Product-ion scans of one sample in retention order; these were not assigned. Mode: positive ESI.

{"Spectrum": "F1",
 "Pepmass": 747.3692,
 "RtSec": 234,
 "ms2": [[374.6752, 13], [383.6785, 100], [384.1792, 45], [384.6805, 13], [720.3681, 7], [722.3902, 18], [723.3741, 6], [732.3712, 18], [733.3676, 7], [747.3760, 46]]}

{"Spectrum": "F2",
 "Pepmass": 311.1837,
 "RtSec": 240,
 "ms2": [[81.9280, 7], [121.0655, 6], [231.9388, 7], [246.9123, 8], [251.9489, 6], [264.0663, 6], [266.0812, 6], [278.1219, 11], [290.1093, 6], [311.1838, 100]]}

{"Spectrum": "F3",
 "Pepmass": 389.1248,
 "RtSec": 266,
 "ms2": [[157.0129, 14], [163.0798, 15], [302.9143, 17], [354.1405, 14], [359.0843, 54], [360.0925, 23], [373.9971, 19], [374.0935, 14], [387.0499, 15], [389.1275, 100]]}

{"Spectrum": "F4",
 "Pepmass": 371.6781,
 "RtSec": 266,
 "ms2": [[115.0547, 4], [276.1334, 4], [321.8746, 4], [327.1589, 5], [328.1530, 4], [340.6651, 4], [349.6642, 6], [354.8971, 3], [363.1646, 3], [371.6783, 100]]}

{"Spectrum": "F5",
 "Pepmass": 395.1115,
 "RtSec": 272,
 "ms2": [[132.9864, 10], [227.0644, 11], [311.0588, 12], [334.8726, 16], [346.0593, 10], [349.0534, 18], [376.1641, 9], [386.1364, 17], [392.8842, 14], [395.1142, 100]]}

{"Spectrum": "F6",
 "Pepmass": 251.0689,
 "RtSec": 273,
 "ms2": [[149.0242, 7], [166.0914, 15], [189.0442, 7], [223.9476, 11], [227.9538, 8], [229.1137, 17], [234.9452, 23], [236.0623, 9], [247.0145, 9], [251.0704, 100]]}

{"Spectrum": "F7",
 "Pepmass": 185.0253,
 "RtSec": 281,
 "ms2": [[119.9643, 16], [124.9765, 20], [133.9805, 21], [155.0839, 18], [161.0388, 34], [161.9729, 27], [162.0181, 23], [170.0402, 100], [172.9728, 37], [179.0492, 50]]}

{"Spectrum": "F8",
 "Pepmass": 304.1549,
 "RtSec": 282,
 "ms2": [[127.0798, 14], [148.9903, 11], [217.0454, 17], [240.0836, 11], [245.1136, 14], [259.0967, 100], [264.0809, 13], [272.7130, 13], [287.0824, 13], [290.0762, 22]]}

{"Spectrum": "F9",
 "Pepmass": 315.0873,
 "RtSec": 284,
 "ms2": [[136.0141, 4], [149.0598, 23], [254.0591, 25], [256.0570, 6], [271.0555, 5], [282.0551, 16], [283.1008, 6], [300.0661, 15], [313.1440, 10], [315.0871, 100]]}

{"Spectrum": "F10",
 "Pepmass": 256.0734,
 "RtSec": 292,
 "ms2": [[139.0779, 43], [189.0507, 32], [195.1388, 46], [217.0522, 53], [218.0343, 47], [229.0482, 100], [231.0604, 35], [234.9555, 46], [236.0355, 43], [252.9584, 49]]}

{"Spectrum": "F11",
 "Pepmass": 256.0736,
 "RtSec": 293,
 "ms2": [[155.0660, 19], [202.0314, 61], [217.0529, 38], [221.1601, 26], [227.0760, 23], [229.0511, 100], [234.9499, 51], [243.0749, 25], [244.0728, 31], [252.9315, 27]]}

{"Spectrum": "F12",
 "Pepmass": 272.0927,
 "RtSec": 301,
 "ms2": [[111.0782, 7], [136.9729, 7], [175.0385, 9], [180.9887, 8], [214.0498, 7], [229.0742, 14], [257.0741, 19], [257.9928, 7], [259.0839, 6], [272.0954, 100]]}

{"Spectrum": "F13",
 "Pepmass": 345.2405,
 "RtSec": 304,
 "ms2": [[110.0682, 42], [269.0568, 36], [284.0678, 37], [286.0483, 65], [301.0656, 36], [326.9309, 36], [329.0662, 83], [330.0766, 100], [331.0649, 47], [345.2397, 73]]}

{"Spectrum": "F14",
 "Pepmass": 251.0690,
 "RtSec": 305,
 "ms2": [[159.1267, 21], [170.9957, 12], [172.9570, 13], [191.9296, 14], [204.0129, 12], [209.9479, 11], [218.0295, 17], [242.0559, 12], [248.9960, 14], [251.0716, 100]]}

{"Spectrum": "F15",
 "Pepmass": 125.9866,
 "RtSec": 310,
 "ms2": [[84.0443, 8], [84.9599, 100], [102.9637, 8], [120.9834, 22]]}

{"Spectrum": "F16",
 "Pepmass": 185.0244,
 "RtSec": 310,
 "ms2": [[133.9797, 40], [142.9846, 17], [143.0217, 16], [161.0348, 35], [161.0685, 22], [170.0420, 100], [173.9593, 18], [174.9758, 25], [179.0490, 22], [182.0483, 22]]}

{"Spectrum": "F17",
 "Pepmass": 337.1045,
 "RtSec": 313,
 "ms2": [[195.0541, 8], [240.0621, 8], [243.0612, 11], [261.0859, 7], [276.9206, 8], [294.0031, 8], [294.9150, 13], [312.9298, 8], [315.1056, 10], [337.1031, 100]]}

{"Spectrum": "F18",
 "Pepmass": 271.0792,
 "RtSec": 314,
 "ms2": [[176.0221, 14], [220.0205, 15], [233.0383, 100], [236.0222, 15], [241.0521, 19], [242.0494, 21], [251.0419, 67], [252.0645, 21], [253.0301, 15], [254.8989, 14]]}

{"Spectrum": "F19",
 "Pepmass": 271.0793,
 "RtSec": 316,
 "ms2": [[180.0105, 58], [197.0254, 53], [199.8083, 62], [212.0271, 67], [226.0259, 55], [235.0514, 80], [242.0413, 73], [245.9758, 62], [251.0436, 100], [262.9162, 94]]}

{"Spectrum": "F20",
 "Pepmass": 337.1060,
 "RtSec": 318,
 "ms2": [[127.1575, 12], [148.0464, 13], [175.0435, 14], [189.1179, 12], [278.2264, 11], [295.0871, 13], [299.0619, 11], [299.1695, 11], [328.1652, 11], [337.1093, 100]]}

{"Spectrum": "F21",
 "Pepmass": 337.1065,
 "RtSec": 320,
 "ms2": [[146.1041, 8], [151.1008, 7], [203.1797, 10], [204.0288, 8], [232.9424, 11], [260.9221, 13], [265.0461, 8], [311.1262, 9], [312.9241, 19], [337.1085, 100]]}

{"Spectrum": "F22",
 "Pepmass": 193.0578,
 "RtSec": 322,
 "ms2": [[114.9715, 29], [129.0700, 21], [135.0382, 28], [139.0379, 23], [147.0682, 21], [161.0370, 63], [170.0399, 100], [179.0487, 42], [191.0122, 21], [193.0585, 54]]}

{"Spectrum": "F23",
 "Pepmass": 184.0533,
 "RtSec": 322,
 "ms2": [[134.9767, 20], [152.0323, 45], [153.0679, 17], [159.9689, 45], [160.0352, 21], [161.0389, 18], [163.0005, 17], [166.0785, 27], [170.0440, 100], [179.0476, 99]]}

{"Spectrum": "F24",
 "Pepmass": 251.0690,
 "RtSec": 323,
 "ms2": [[135.0217, 3], [174.0192, 2], [182.9358, 3], [192.9441, 4], [211.9930, 2], [226.9569, 3], [229.0859, 4], [229.9954, 3], [234.9235, 3], [251.0704, 100]]}

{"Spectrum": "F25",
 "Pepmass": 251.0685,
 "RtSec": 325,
 "ms2": [[81.0658, 2], [163.0040, 3], [179.0190, 2], [186.1112, 5], [192.1759, 4], [218.1005, 3], [224.9559, 4], [228.7573, 2], [230.9193, 2], [251.0675, 100]]}

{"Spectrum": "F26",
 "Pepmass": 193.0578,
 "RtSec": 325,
 "ms2": [[135.0431, 22], [135.1130, 22], [152.0297, 26], [157.0740, 24], [161.0398, 25], [170.0443, 100], [179.0472, 65], [184.0596, 27], [186.9430, 16], [193.0581, 30]]}

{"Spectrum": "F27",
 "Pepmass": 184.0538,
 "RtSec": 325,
 "ms2": [[97.9688, 66], [124.9692, 20], [143.0314, 16], [145.1034, 18], [152.1881, 17], [161.0362, 20], [162.0013, 27], [170.0436, 100], [179.0462, 32], [182.0510, 20]]}

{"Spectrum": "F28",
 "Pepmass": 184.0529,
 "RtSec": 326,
 "ms2": [[134.1383, 12], [141.9596, 11], [152.0317, 35], [159.9690, 39], [161.0366, 76], [170.0426, 100], [171.0445, 14], [173.0442, 13], [179.0450, 26], [182.0513, 21]]}

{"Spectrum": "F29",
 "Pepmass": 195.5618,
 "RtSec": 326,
 "ms2": [[133.0421, 12], [143.0268, 12], [152.0333, 32], [161.0366, 100], [170.0425, 87], [173.0507, 10], [179.0470, 32], [182.0546, 14], [184.0495, 13], [193.0593, 65]]}

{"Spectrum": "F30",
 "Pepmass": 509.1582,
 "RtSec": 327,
 "ms2": [[251.0692, 31], [252.0612, 4], [265.0818, 8], [269.0827, 7], [281.0792, 100], [282.0850, 14], [299.0899, 26], [300.0925, 4], [371.1031, 6], [392.1235, 5]]}

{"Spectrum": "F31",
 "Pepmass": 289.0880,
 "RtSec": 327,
 "ms2": [[175.0382, 9], [185.0577, 5], [229.0880, 18], [251.0706, 10], [257.0674, 40], [266.0705, 73], [275.0775, 100], [276.0845, 9], [278.0790, 6], [285.0449, 7]]}

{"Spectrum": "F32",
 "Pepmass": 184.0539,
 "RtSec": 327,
 "ms2": [[147.0145, 7], [152.0300, 17], [159.9695, 27], [161.0387, 56], [161.1983, 7], [162.0361, 7], [170.0438, 100], [174.7955, 8], [179.0462, 75], [184.0528, 12]]}

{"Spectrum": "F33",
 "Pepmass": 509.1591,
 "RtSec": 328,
 "ms2": [[229.0829, 10], [251.0698, 18], [252.0760, 4], [269.0741, 5], [275.0688, 4], [281.0778, 100], [282.0804, 10], [299.0869, 29], [300.0934, 5], [380.1080, 6]]}

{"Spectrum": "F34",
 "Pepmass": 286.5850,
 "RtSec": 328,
 "ms2": [[175.0426, 7], [229.0881, 31], [248.0575, 12], [257.0665, 18], [257.2744, 6], [266.0729, 81], [273.0697, 16], [274.0616, 7], [275.0773, 100], [276.0743, 11]]}

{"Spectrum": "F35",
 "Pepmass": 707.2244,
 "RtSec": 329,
 "ms2": [[251.0689, 100], [252.0710, 10], [266.0721, 5], [269.0790, 33], [270.0845, 3], [371.1068, 5], [476.1384, 10], [479.1455, 16], [480.1482, 6]]}

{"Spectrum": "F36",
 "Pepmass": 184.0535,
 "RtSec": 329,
 "ms2": [[131.9780, 10], [142.9824, 20], [152.0318, 29], [155.0822, 9], [159.9705, 14], [161.0025, 11], [161.0365, 76], [170.0434, 100], [179.0477, 42], [184.0565, 20]]}

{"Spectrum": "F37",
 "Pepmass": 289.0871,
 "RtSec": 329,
 "ms2": [[175.0412, 7], [229.0861, 24], [251.0667, 15], [257.0663, 31], [266.0710, 56], [266.2950, 7], [267.0797, 7], [275.0760, 100], [285.0448, 9], [287.0843, 13]]}

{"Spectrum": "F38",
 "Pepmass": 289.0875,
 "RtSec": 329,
 "ms2": [[213.0511, 6], [229.0877, 11], [251.0715, 18], [257.0665, 11], [266.0714, 43], [269.0793, 11], [275.0770, 100], [278.0794, 7], [285.0433, 7], [287.0839, 8]]}

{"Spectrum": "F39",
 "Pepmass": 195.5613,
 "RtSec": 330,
 "ms2": [[129.0663, 8], [152.0329, 30], [161.0363, 90], [170.0411, 100], [170.2202, 7], [174.9771, 12], [179.0472, 49], [182.0548, 8], [184.0576, 13], [193.0582, 29]]}

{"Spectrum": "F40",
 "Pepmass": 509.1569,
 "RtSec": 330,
 "ms2": [[173.0462, 4], [251.0705, 27], [252.0706, 7], [265.0832, 5], [269.0894, 4], [281.0789, 100], [282.0857, 8], [299.0883, 19], [429.8728, 5], [476.1392, 5]]}

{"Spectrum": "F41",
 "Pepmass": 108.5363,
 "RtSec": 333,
 "ms2": [[95.1880, 6], [96.0081, 13], [96.1300, 9], [98.5123, 100]]}

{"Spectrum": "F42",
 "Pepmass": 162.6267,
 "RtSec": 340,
 "ms2": [[105.0706, 44], [127.0805, 100], [135.1102, 68], [154.9537, 62]]}

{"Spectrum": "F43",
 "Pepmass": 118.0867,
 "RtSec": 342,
 "ms2": [[100.0746, 9], [118.0869, 100]]}

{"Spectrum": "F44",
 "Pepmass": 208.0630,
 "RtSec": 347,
 "ms2": [[84.9605, 26], [102.9685, 21], [122.9689, 20], [146.0359, 21], [162.0042, 19], [185.0461, 100], [185.2192, 26], [187.0424, 26], [194.0505, 79], [208.0623, 35]]}

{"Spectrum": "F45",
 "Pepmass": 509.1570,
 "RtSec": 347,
 "ms2": [[249.1142, 8], [251.0683, 43], [251.1284, 5], [252.0708, 9], [255.1370, 7], [281.0798, 100], [282.0827, 13], [299.0883, 38], [401.1190, 7], [462.3935, 8]]}

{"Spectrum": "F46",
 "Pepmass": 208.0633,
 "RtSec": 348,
 "ms2": [[84.9602, 45], [125.9846, 17], [143.9970, 41], [147.0190, 17], [170.9668, 22], [176.0375, 17], [181.0703, 21], [185.0468, 100], [194.0544, 50], [197.0575, 23]]}

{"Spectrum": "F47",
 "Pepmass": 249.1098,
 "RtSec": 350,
 "ms2": [[102.9719, 9], [107.0841, 9], [170.0426, 10], [189.1031, 8], [191.9081, 10], [200.9359, 9], [211.0356, 8], [235.0847, 8], [239.0767, 7], [249.1110, 100]]}

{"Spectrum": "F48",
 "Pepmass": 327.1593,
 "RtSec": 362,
 "ms2": [[172.0506, 15], [229.0818, 23], [231.0742, 13], [239.0755, 22], [253.0876, 18], [271.0956, 14], [276.9270, 13], [285.1096, 35], [293.2665, 15], [327.1623, 100]]}

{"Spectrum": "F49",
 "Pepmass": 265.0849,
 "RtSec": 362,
 "ms2": [[195.0577, 19], [210.0747, 11], [211.0285, 12], [227.0851, 9], [230.9312, 9], [240.9416, 9], [242.9844, 16], [244.0902, 12], [246.9819, 10], [265.0866, 100]]}

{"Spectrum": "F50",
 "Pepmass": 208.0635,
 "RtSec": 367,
 "ms2": [[84.9590, 19], [143.0873, 19], [143.9967, 22], [148.0444, 21], [167.0346, 39], [176.0425, 100], [185.0478, 82], [194.0518, 34], [206.0601, 20], [208.0651, 54]]}

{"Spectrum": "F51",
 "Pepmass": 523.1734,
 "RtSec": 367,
 "ms2": [[259.0960, 11], [263.9123, 5], [265.0844, 100], [266.0912, 11], [267.1010, 5], [281.0812, 28], [287.0802, 5], [296.0757, 7], [299.0911, 11], [498.5079, 6]]}

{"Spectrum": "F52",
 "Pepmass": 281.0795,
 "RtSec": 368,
 "ms2": [[162.0114, 2], [181.1618, 2], [193.9442, 3], [220.9304, 2], [229.0368, 2], [257.0208, 2], [259.0905, 2], [262.0785, 2], [279.1449, 2], [281.0796, 100]]}

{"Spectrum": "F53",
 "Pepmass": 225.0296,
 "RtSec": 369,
 "ms2": [[126.0112, 12], [138.0325, 15], [141.0130, 100], [184.0040, 14], [202.0127, 47], [203.0157, 29], [211.0199, 68], [212.0175, 15], [214.0280, 26], [223.0235, 33]]}

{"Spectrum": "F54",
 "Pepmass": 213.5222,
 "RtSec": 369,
 "ms2": [[102.9703, 18], [141.0138, 56], [154.0057, 16], [161.0350, 25], [169.0796, 13], [170.0434, 11], [202.0130, 100], [203.0103, 21], [211.0197, 97], [212.0218, 14]]}

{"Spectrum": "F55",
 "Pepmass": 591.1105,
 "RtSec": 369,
 "ms2": [[281.0784, 6], [299.0896, 5], [333.0205, 100], [334.0239, 11], [335.0201, 29], [337.1117, 3], [348.0358, 3], [364.8549, 3], [368.8679, 2], [459.0599, 3]]}

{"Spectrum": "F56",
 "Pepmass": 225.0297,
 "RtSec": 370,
 "ms2": [[126.0191, 13], [141.0142, 100], [146.0315, 15], [187.0647, 14], [201.0780, 16], [201.9910, 13], [202.0145, 62], [211.0187, 32], [214.0241, 29], [223.0252, 29]]}

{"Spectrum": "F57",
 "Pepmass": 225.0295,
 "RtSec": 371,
 "ms2": [[141.0137, 100], [148.0076, 26], [154.0054, 36], [184.9747, 34], [193.0647, 31], [202.0104, 33], [203.0124, 35], [212.0200, 40], [214.0246, 36], [223.0251, 45]]}

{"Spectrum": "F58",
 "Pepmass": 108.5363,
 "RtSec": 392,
 "ms2": [[87.0044, 100], [95.0186, 14], [96.0082, 40], [98.0154, 14]]}

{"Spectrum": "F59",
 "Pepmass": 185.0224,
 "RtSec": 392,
 "ms2": [[124.9743, 17], [142.9845, 58], [143.9974, 17], [153.0674, 26], [161.0384, 24], [162.0155, 25], [163.0029, 20], [168.0629, 17], [170.0432, 100], [171.0866, 22]]}

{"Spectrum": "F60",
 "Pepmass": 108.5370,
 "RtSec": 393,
 "ms2": [[87.0039, 100], [87.0475, 12], [90.9476, 22], [96.0082, 40], [98.0155, 16], [99.1283, 15]]}

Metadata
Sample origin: Citrus sinensis
Instrument: maXis 4G
Preparation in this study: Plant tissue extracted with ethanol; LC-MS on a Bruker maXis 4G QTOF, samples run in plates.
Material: Leaf
Hlb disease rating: 2
Genotype: rootstock: Sour Orange
Strain: Parson Brown
Health: Survivor
Dataset: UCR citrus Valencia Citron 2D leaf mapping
